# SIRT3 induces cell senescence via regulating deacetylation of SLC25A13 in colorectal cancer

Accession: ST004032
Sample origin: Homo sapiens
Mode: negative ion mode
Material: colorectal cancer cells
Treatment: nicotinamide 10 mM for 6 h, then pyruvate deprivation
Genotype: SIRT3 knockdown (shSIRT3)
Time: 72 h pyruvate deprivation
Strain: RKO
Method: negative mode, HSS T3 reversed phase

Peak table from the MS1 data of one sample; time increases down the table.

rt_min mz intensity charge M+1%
3.98 359.988 1.9e5 - -
3.98 535.914 1.7e5 - -
3.98 135.043 1.7e5 - -
3.98 686.973 1.7e5 - -
3.98 379.036 1.7e5 - -
3.98 76.010 1.6e5 - -
3.99 101.023 2.0e6 - -
3.99 319.077 6.5e5 1 35
3.99 331.077 5.5e5 - -
3.99 241.046 3.6e5 - -
3.99 392.987 3.5e5 - -
3.99 334.096 3.4e5 1 19
3.99 94.028 2.7e5 - -
3.99 306.039 2.2e5 - -
3.99 108.044 1.7e5 - -
4.01 388.991 2.1e6 1 13
4.01 546.601 2.1e6 - -
4.01 121.028 1.7e6 - -
4.01 122.023 1.5e6 - -
4.01 277.067 8.7e5 - -
4.01 124.039 5.5e5 - -
4.01 363.931 5.4e5 - -
4.01 243.044 5.1e5 - -
4.01 243.081 2.5e5 - -
4.01 603.037 2.4e5 - -
4.01 381.994 2.1e5 - -
4.01 386.995 1.9e5 - -
4.01 321.056 1.9e5 - -
4.01 335.062 1.9e5 - -
4.01 243.037 1.7e5 - -
4.01 382.049 1.6e5 - -
4.02 200.055 2.1e6 1 11
4.02 305.061 1.2e6 - -
4.02 243.048 1.2e6 - -
4.02 332.957 1.1e6 - -
4.02 140.033 8.7e5 - -
4.02 340.990 6.9e5 - -
4.02 136.861 5.7e5 - -
4.02 384.991 5.5e5 - -
4.02 685.971 5.1e5 - -
4.02 490.916 4.5e5 - -
4.02 375.957 3.4e5 - -
4.02 349.051 2.9e5 - -
4.02 182.044 2.7e5 - -
4.02 532.905 2.5e5 - -
4.02 546.921 1.8e5 - -
4.02 386.975 1.7e5 - -
4.02 434.140 1.6e5 - -
4.04 377.954 1.0e6 - -
4.04 174.954 9.0e5 - -
4.04 373.960 8.4e5 - -
4.04 359.976 4.4e5 - -
4.04 243.182 4.4e5 - -
4.04 573.056 3.4e5 - -
4.04 281.042 2.8e5 - -
4.04 118.049 2.7e5 - -
4.04 289.224 2.4e5 - -
4.06 336.086 6.1e5 - -
4.06 394.945 2.6e5 - -
4.06 242.942 2.0e5 - -
4.07 132.866 1.7e6 - -
4.07 117.017 1.6e6 - -
4.09 103.918 1.0e6 - -
4.09 302.051 3.1e5 - -
4.12 117.017 1.8e6 - -
4.12 320.061 1.1e6 1 10
4.12 131.033 9.5e5 - -
4.14 96.968 1.8e6 - -
4.19 346.054 4.5e5 - -
4.19 248.921 2.6e5 - -
4.19 222.829 1.9e5 - -
4.21 112.984 1.9e6 - -
4.22 134.045 1.5e6 - -
4.22 91.002 1.1e6 - -
4.22 89.020 2.2e5 - -
4.24 199.803 3.4e5 - -
4.24 224.826 1.7e5 - -
4.26 103.918 1.3e6 - -
4.32 112.984 1.8e6 - -
4.32 303.082 2.7e5 - -
4.34 225.896 8.1e5 - -
4.36 209.832 2.0e5 - -
4.36 210.062 1.8e5 - -
4.37 117.017 1.6e6 - -
4.37 207.835 6.6e5 - -
4.39 103.918 1.4e6 - -
4.39 215.867 6.0e5 - -
4.41 216.875 7.7e5 - -
4.41 122.892 4.6e5 - -
4.42 205.838 7.1e5 - -
4.44 96.968 1.7e6 - -
4.46 197.901 5.4e5 - -
4.46 146.964 3.7e5 - -
4.46 227.893 2.9e5 - -
4.46 299.918 1.7e5 - -
4.46 187.872 1.7e5 - -
4.47 190.071 1.0e6 1 10
4.47 161.044 9.7e5 - -
4.47 435.118 5.7e5 1 18
4.47 224.920 4.2e5 - -
4.47 245.894 2.8e5 - -
4.49 121.028 1.7e6 - -
4.49 117.017 1.4e6 - -
4.51 205.034 1.8e5 - -
4.56 318.075 1.7e6 - -
4.56 243.898 6.5e5 - -
4.57 96.968 1.7e6 - -
4.57 199.898 1.7e5 - -
4.57 239.902 1.6e5 - -
4.59 188.948 2.6e5 - -
4.59 233.946 1.9e5 - -
4.61 236.929 2.7e5 - -
4.61 209.918 2.5e5 - -
4.61 157.861 1.6e5 - -
4.62 241.898 1.4e6 - -
4.62 217.864 3.8e5 - -
4.64 143.863 1.8e5 - -
4.64 212.883 1.8e5 - -
4.66 186.896 2.4e5 - -
4.66 242.886 2.1e5 - -
4.66 168.885 2.0e5 - -
4.69 146.937 1.8e6 - -
4.71 103.918 1.5e6 - -
4.71 241.891 2.1e5 - -
4.73 117.018 1.5e6 - -
4.73 123.945 9.7e5 - -
4.73 260.022 1.8e5 - -
4.76 146.937 1.9e6 - -
4.76 348.858 5.8e5 - -
4.76 588.073 2.3e5 - -
4.78 226.908 2.1e5 - -
4.81 121.028 1.6e6 - -
4.81 170.869 2.4e5 - -
4.81 274.858 2.0e5 - -
4.84 511.791 2.7e5 - -
4.86 297.826 2.9e5 - -
4.86 178.976 2.4e5 - -
4.88 103.918 1.7e6 - -
4.88 125.034 1.2e6 1 6
4.88 362.874 4.4e5 - -
4.88 182.895 3.1e5 - -
4.88 453.785 1.9e5 - -
4.91 121.028 1.6e6 - -
4.94 146.937 2.1e6 - -
4.94 218.066 8.3e5 1 9
4.94 498.782 2.2e5 - -
4.94 326.829 2.2e5 - -
4.96 103.918 1.7e6 - -
4.96 123.945 1.2e6 - -
4.96 292.139 3.5e5 - -
4.96 324.844 2.7e5 - -
4.96 89.020 1.8e5 - -
4.98 134.045 1.6e6 - -
5.01 101.023 1.9e6 - -
5.01 112.984 1.6e6 - -
5.01 117.017 1.6e6 - -
5.01 119.033 4.0e5 - -
5.03 172.866 1.7e5 - -
5.05 197.888 7.6e5 - -
5.08 121.028 1.5e6 - -
5.08 321.871 2.6e5 - -
5.10 199.885 2.5e5 - -
5.11 224.907 1.1e6 - -
5.11 141.911 2.1e5 - -
5.11 334.862 1.8e5 - -
5.13 347.039 1.4e6 - -
5.13 96.968 1.4e6 - -
5.15 96.836 2.3e5 - -
5.21 663.582 1.8e5 1 46
5.23 762.025 2.1e5 - -
5.23 348.042 1.7e5 - -
5.25 540.052 1.3e6 1 18
5.27 89.025 1.7e5 - -
5.28 121.028 1.5e6 - -
5.28 117.017 1.4e6 - -
5.28 130.049 6.2e5 - -
5.30 331.044 2.0e5 - -
5.33 611.184 2.8e5 - -
5.37 134.045 1.6e6 - -
5.37 96.836 2.8e5 - -
5.38 121.028 1.6e6 - -
5.40 809.984 1.6e5 - -
5.43 117.017 1.8e6 - -
5.43 764.986 6.8e5 - -
5.43 766.986 4.5e5 - -
5.43 160.006 3.7e5 - -
5.43 693.021 3.1e5 2 77
5.43 754.049 2.4e5 - -
5.43 998.594 1.8e5 - -
5.43 127.075 1.6e5 - -
5.45 112.984 1.2e6 - -
5.45 131.033 9.5e5 - -
5.45 696.037 3.6e5 1 38
5.45 636.600 2.3e5 2 55
5.45 163.023 2.2e5 - -
5.45 660.059 1.8e5 - -
5.47 272.088 2.6e5 - -
5.49 637.598 1.6e6 2 65
5.49 633.124 1.4e6 1 27
5.49 362.049 1.3e6 1 13
5.49 354.060 1.1e6 1 15
5.49 669.057 9.1e5 1 28
5.49 663.065 6.9e5 - -
5.49 706.064 4.4e5 1 43
5.49 701.039 3.7e5 1 31
5.49 662.058 3.1e5 2 88
5.49 768.984 2.9e5 - -
5.49 635.600 2.7e5 2 61
5.49 781.988 2.4e5 1 42
5.49 152.787 2.3e5 - -
5.49 336.050 1.9e5 - -
5.49 732.012 1.6e5 1 29
5.49 619.056 1.6e5 - -
5.50 322.070 1.6e6 1 12
5.50 665.560 9.1e5 1 53
5.50 664.558 9.1e5 - -
5.50 649.091 6.0e5 1 31
5.50 917.217 5.0e5 2 95
5.50 305.044 5.0e5 - -
5.50 305.085 4.5e5 - -
5.50 944.176 4.0e5 2 74
5.50 692.020 3.4e5 2 73
5.50 700.030 2.8e5 - -
5.50 765.989 2.8e5 - -
5.50 687.042 2.7e5 - -
5.50 709.116 2.5e5 - -
5.50 970.632 2.3e5 2 169
5.50 663.558 2.2e5 - -
5.50 649.593 2.1e5 2 90
5.50 698.032 2.0e5 - -
5.50 681.054 1.7e5 2 53
5.50 337.043 1.6e5 - -
5.50 999.095 1.6e5 2 82
5.52 304.060 1.1e6 1 12
5.52 611.194 5.7e5 - -
5.52 370.055 2.6e5 - -
5.52 290.098 2.5e5 - -
5.52 321.062 2.2e5 - -
5.52 318.093 2.2e5 - -
5.53 288.083 2.2e5 - -
5.53 694.021 1.8e5 2 56
5.59 112.984 1.3e6 - -
5.64 146.964 2.5e5 - -
5.65 103.918 1.7e6 - -
5.65 117.017 1.2e6 - -
5.65 197.888 7.2e5 - -
5.65 162.837 3.3e5 - -
5.67 262.128 2.6e5 - -
5.67 159.877 1.6e5 - -
5.69 112.984 1.3e6 - -
5.74 208.934 1.7e5 - -
5.75 117.017 1.5e6 - -
5.75 113.059 1.8e5 - -
5.79 212.883 2.0e5 - -
5.80 134.045 1.7e6 - -
5.82 89.020 1.7e5 - -
5.84 121.028 1.8e6 - -
5.84 96.968 1.3e6 - -
5.85 180.898 8.8e5 - -
5.87 192.927 1.6e6 - -
5.87 207.917 1.6e6 - -
5.87 305.859 3.6e5 - -
5.87 335.860 2.8e5 - -
5.87 199.885 2.6e5 - -
5.87 337.860 2.2e5 - -
5.89 338.858 9.8e5 - -
5.89 189.930 5.7e5 1 13
5.89 213.870 3.4e5 - -
5.91 134.045 2.0e6 - -
5.91 136.908 2.4e5 - -
5.91 141.911 1.8e5 - -
5.92 320.885 2.1e5 - -
5.99 123.945 1.2e6 - -
5.99 221.901 1.1e6 - -
5.99 194.923 6.2e5 - -
6.01 103.918 2.1e6 - -
6.01 134.893 3.7e5 - -
6.01 339.837 2.4e5 - -
6.01 306.867 1.7e5 - -
6.04 117.017 1.6e6 - -
6.07 226.908 2.8e5 - -
6.07 278.852 1.7e5 - -
6.11 211.873 5.1e5 - -
6.11 325.853 2.6e5 - -
6.12 102.947 5.8e5 - -
6.12 310.863 4.2e5 - -
6.12 340.852 3.4e5 - -
6.12 326.829 2.7e5 - -
6.12 177.021 1.9e5 - -
6.12 91.919 1.7e5 - -
6.14 336.857 2.0e6 - -
6.14 188.932 8.1e5 - -
6.14 430.013 2.1e5 - -
6.14 482.788 1.9e5 - -
6.16 382.008 1.2e6 1 12
6.16 372.078 3.7e5 - -
6.16 427.005 2.7e5 - -
6.17 345.079 5.8e5 - -
6.17 150.040 1.6e5 - -
6.19 160.060 3.4e5 - -
6.19 163.927 2.5e5 - -
6.19 144.941 2.1e5 - -
6.21 168.885 2.4e5 - -
6.22 308.863 1.1e6 1 7
6.22 89.924 3.6e5 - -
6.29 104.926 5.6e5 - -
6.31 103.918 2.2e6 - -
6.31 117.017 1.5e6 - -
6.31 321.048 1.1e6 1 12
6.31 90.932 6.5e5 - -
6.31 349.866 5.4e5 1 14
6.31 236.929 2.5e5 - -
6.31 160.891 1.7e5 - -
6.33 118.898 3.1e5 - -
6.33 92.927 2.9e5 - -
6.33 178.976 2.2e5 - -
6.33 242.899 2.0e5 - -
6.34 353.847 3.1e5 - -
6.39 134.045 1.8e6 - -
6.39 112.984 1.2e6 - -
6.39 482.029 2.2e5 - -
6.43 186.896 2.4e5 - -
6.43 399.108 2.3e5 - -
6.44 96.968 1.3e6 - -
6.44 483.037 4.4e5 - -
6.46 117.017 1.8e6 - -
6.46 141.018 2.7e5 - -
6.48 134.045 1.8e6 - -
6.49 321.871 3.7e5 - -
6.51 191.931 3.9e5 - -
6.51 484.788 2.2e5 - -
6.51 329.808 1.7e5 - -
6.53 224.907 1.4e6 - -
6.53 216.875 8.6e5 - -
6.53 311.842 2.2e5 - -
6.53 177.911 2.1e5 - -
6.54 195.905 2.4e5 - -
6.54 144.921 2.0e5 - -
6.56 112.984 1.2e6 - -
6.60 371.988 4.2e5 1 20
6.60 205.934 3.7e5 - -
6.60 228.069 2.7e5 - -
6.60 455.785 2.4e5 - -
6.63 290.062 4.9e5 1 12
6.63 263.043 2.1e5 - -
6.66 257.077 2.2e5 - -
6.68 184.060 3.9e5 - -
6.70 112.984 1.1e6 - -
6.70 236.928 2.1e5 - -
6.70 243.069 1.6e5 - -
6.71 453.784 2.9e5 - -
6.71 191.927 2.2e5 - -
6.71 234.902 1.8e5 - -
6.73 334.862 3.0e5 - -
6.75 498.782 3.3e5 - -
6.75 279.860 1.7e5 - -
6.76 242.066 1.2e6 - -
6.76 105.934 5.2e5 - -
6.76 119.913 2.2e5 - -
6.78 117.017 1.4e6 - -
6.78 355.848 1.9e5 - -
6.80 188.911 6.9e5 - -
6.80 239.902 2.6e5 - -
6.81 231.894 7.8e5 - -
6.86 274.858 1.9e5 - -
6.90 103.918 2.1e6 - -
6.90 324.844 3.6e5 - -
6.92 252.915 5.7e5 - -
6.95 134.045 1.9e6 - -
6.95 123.945 1.1e6 - -
6.95 115.038 6.5e5 - -
6.97 223.899 4.2e5 - -
6.98 311.851 2.6e5 - -
7.07 101.023 2.1e6 - -
7.07 117.017 1.7e6 - -
7.07 178.049 2.1e5 - -
7.08 224.920 4.7e5 - -
7.10 96.968 1.2e6 - -
7.12 298.834 1.6e5 - -
7.13 378.096 1.3e6 1 16
7.13 324.858 2.6e5 - -
7.13 324.897 2.0e5 - -
7.17 157.085 2.1e5 - -
7.18 243.898 7.9e5 - -
7.20 134.045 2.0e6 - -
7.20 245.894 3.2e5 - -
7.20 411.072 3.1e5 2 31
7.25 153.054 4.2e5 - -
7.25 127.038 2.0e5 - -
7.25 173.117 1.8e5 - -
7.25 441.785 1.6e5 - -
7.27 312.858 1.8e5 - -
7.30 169.049 1.9e5 - -
7.32 103.918 2.0e6 - -
7.34 87.923 6.5e5 - -
7.34 101.923 1.7e5 - -
7.39 171.101 2.5e5 - -
7.39 406.845 1.7e5 - -
7.42 129.974 3.0e5 - -
7.44 146.964 7.6e5 - -
